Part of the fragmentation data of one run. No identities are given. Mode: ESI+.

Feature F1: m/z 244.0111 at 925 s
```
83.0691/100
159.9240/41
72.9250/25
226.1570/18
216.0440/18
56.9370/17
84.9810/12
112.0960/10
129.9870/9
170.0701/8
157.9880/8
121.0460/7
163.1840/7
57.9880/7
81.0641/7
174.0560/6
141.0321/6
187.8040/5
71.0590/5
188.1380/5
209.0520/5
143.9640/5
135.1080/5
149.1131/5
162.0651/5
132.0300/5
102.9801/5
142.0100/4
202.0781/4
181.1620/4
69.0270/4
185.9950/3
86.8980/3
167.0620/3
184.0110/3
102.0550/3
```

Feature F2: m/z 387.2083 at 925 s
```
331.1750/100
275.1020/26
227.0330/13
91.0260/7
223.1090/7
224.8230/6
92.9910/6
241.0940/6
95.1340/6
107.1291/5
239.0320/5
80.9761/5
166.9700/4
149.1390/4
225.1570/4
66.9571/4
301.2050/4
119.0810/4
299.0540/4
68.9930/4
79.0680/3
300.8780/3
175.1731/3
327.1560/3
121.0921/3
56.9800/3
151.0350/3
131.0420/3
72.9870/3
313.1500/3
221.1411/3
226.0250/3
240.1850/3
133.0990/3
369.2870/3
359.1841/2
```

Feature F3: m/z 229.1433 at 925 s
```
100.0471/100
107.9830/56
68.9840/56
55.0090/42
145.1430/28
211.0701/26
109.0330/25
95.0910/23
88.0790/23
183.0190/22
114.1180/22
151.0550/20
56.9720/20
66.9960/18
105.0581/16
115.0850/16
173.0340/16
159.0101/15
187.2241/13
123.0791/13
101.1271/13
70.9881/11
80.9310/10
97.0261/10
111.1530/10
73.0570/10
99.0710/9
169.0291/9
119.0940/9
146.9940/8
201.0360/8
155.0721/8
133.0511/8
120.9510/6
185.0741/6
171.1840/5
```

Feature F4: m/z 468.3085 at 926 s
```
89.0751/100
133.0800/92
184.0800/68
283.1581/57
71.0591/49
104.0680/47
468.3050/41
85.0471/40
177.1010/35
56.9901/33
451.3180/16
83.0031/15
450.3890/13
195.0591/12
257.2310/8
239.1000/8
253.0560/6
86.1070/6
97.1350/6
451.6660/5
58.9350/5
221.0990/4
99.0851/4
408.3550/4
73.0410/3
141.9440/3
68.9840/3
141.0850/3
407.9230/3
135.1320/3
117.0071/3
285.2440/2
415.4090/2
87.0711/2
407.2670/2
147.0930/2
```

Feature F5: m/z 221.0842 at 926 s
```
148.9150/100
90.9950/19
73.0120/17
69.0411/14
92.9630/11
57.0201/11
121.0290/10
111.1050/9
54.9860/9
177.1060/8
205.0740/8
95.1301/7
208.9960/7
81.1141/7
74.9951/7
163.0860/6
109.1360/6
107.0811/6
139.0311/6
181.0350/6
97.0411/6
135.0460/5
123.0761/5
195.0621/5
44.9880/4
71.0520/4
208.0290/4
66.9591/3
125.0370/3
153.0720/3
74.0490/3
42.9080/3
167.0520/3
78.9990/3
104.9591/3
137.0750/3
```

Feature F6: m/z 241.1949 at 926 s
```
157.0480/100
56.9390/75
69.0510/66
83.0350/59
185.1730/56
97.1110/47
71.0711/41
81.1031/40
94.9781/34
223.0860/32
109.1050/28
105.0891/27
121.0000/25
111.0990/25
135.1031/24
129.0380/23
107.1071/20
66.9101/18
93.0480/17
85.0660/17
199.1360/17
123.0780/17
148.9921/16
159.0880/15
138.9940/14
213.1030/13
142.9850/12
171.0401/11
91.0380/11
137.1640/10
79.0490/9
181.0510/9
114.0281/8
162.9920/8
42.9241/8
173.1340/8
```

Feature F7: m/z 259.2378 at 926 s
```
56.9800/100
198.1220/93
203.1721/50
241.2860/47
71.0521/41
129.0230/38
95.0680/36
159.0151/35
111.0041/34
161.0740/34
68.9040/27
91.0671/26
105.0050/25
217.1150/25
133.0310/25
81.0500/24
123.0960/23
109.0560/22
213.0840/21
173.0370/20
189.1280/20
44.9961/20
199.0320/19
101.0640/19
149.0711/19
174.9291/17
85.0480/17
83.0860/16
231.0800/16
201.1201/15
107.0800/15
93.0571/15
54.9110/14
97.0800/14
73.0540/14
99.0491/13
```

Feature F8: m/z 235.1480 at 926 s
```
235.1481/100
179.0560/39
57.0041/39
91.0970/12
95.1060/7
133.0820/6
105.0370/5
123.0800/5
81.0030/5
217.1410/4
109.0411/3
147.0840/3
119.1300/3
67.0600/2
160.9641/2
121.1190/2
107.1300/2
137.1340/2
150.9700/2
83.0651/2
193.0680/2
54.9480/1
219.0810/1
68.9870/1
157.0120/1
97.0510/1
175.1320/1
135.1601/1
218.1720/1
220.1261/1
191.1350/1
85.0540/1
189.0160/1
149.0840/1
163.1530/1
164.9411/1
```

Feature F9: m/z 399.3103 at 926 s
```
199.0181/100
56.9810/89
71.1021/87
129.0231/83
101.0191/80
85.0950/76
111.0640/75
83.1080/66
296.2560/59
339.2791/46
123.1441/43
121.0620/42
54.9021/38
95.0870/37
119.1290/36
89.0780/31
81.0641/31
381.2770/30
165.0570/29
147.0450/28
265.3160/24
299.1381/22
174.9780/21
68.9750/21
96.9871/20
109.1260/20
212.9221/20
117.0250/19
122.0290/19
135.0120/18
142.9510/18
167.0690/18
213.2611/17
165.9910/16
273.2140/16
285.0530/15
```

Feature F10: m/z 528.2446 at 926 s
```
387.3491/100
183.9731/15
61.9481/15
356.3541/15
102.0990/9
173.0600/8
104.1261/8
195.2370/7
510.3340/7
93.0910/6
95.0790/6
81.0610/5
133.0990/5
119.0711/5
313.1971/5
111.1151/5
97.0470/5
69.0160/5
98.9510/5
107.0551/5
216.1510/5
485.2320/5
131.0820/5
117.0810/4
121.1121/4
163.0831/4
105.0490/4
90.9660/4
109.0810/4
67.0140/4
147.0881/4
145.0760/4
56.9540/3
135.1290/3
161.0570/3
88.0490/3
```

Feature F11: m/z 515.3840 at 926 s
```
184.0630/100
104.0881/84
497.3871/19
86.0741/6
332.2531/3
258.1461/2
```

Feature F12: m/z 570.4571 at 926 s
```
184.1120/100
185.0980/25
133.1400/25
104.1151/24
89.0520/19
70.9800/10
554.4030/8
177.1911/7
85.0820/7
90.0411/7
86.0841/6
134.0730/6
553.3410/5
105.1030/4
178.1310/3
87.0591/3
372.1160/2
117.0171/2
125.0350/2
```

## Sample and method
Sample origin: Homo sapiens
Acquired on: Orbitrap Eclipse
This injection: material: plasma (NIST SRM 1950 reference material); method: MS/MS in quadrupole linear ion trap
Project: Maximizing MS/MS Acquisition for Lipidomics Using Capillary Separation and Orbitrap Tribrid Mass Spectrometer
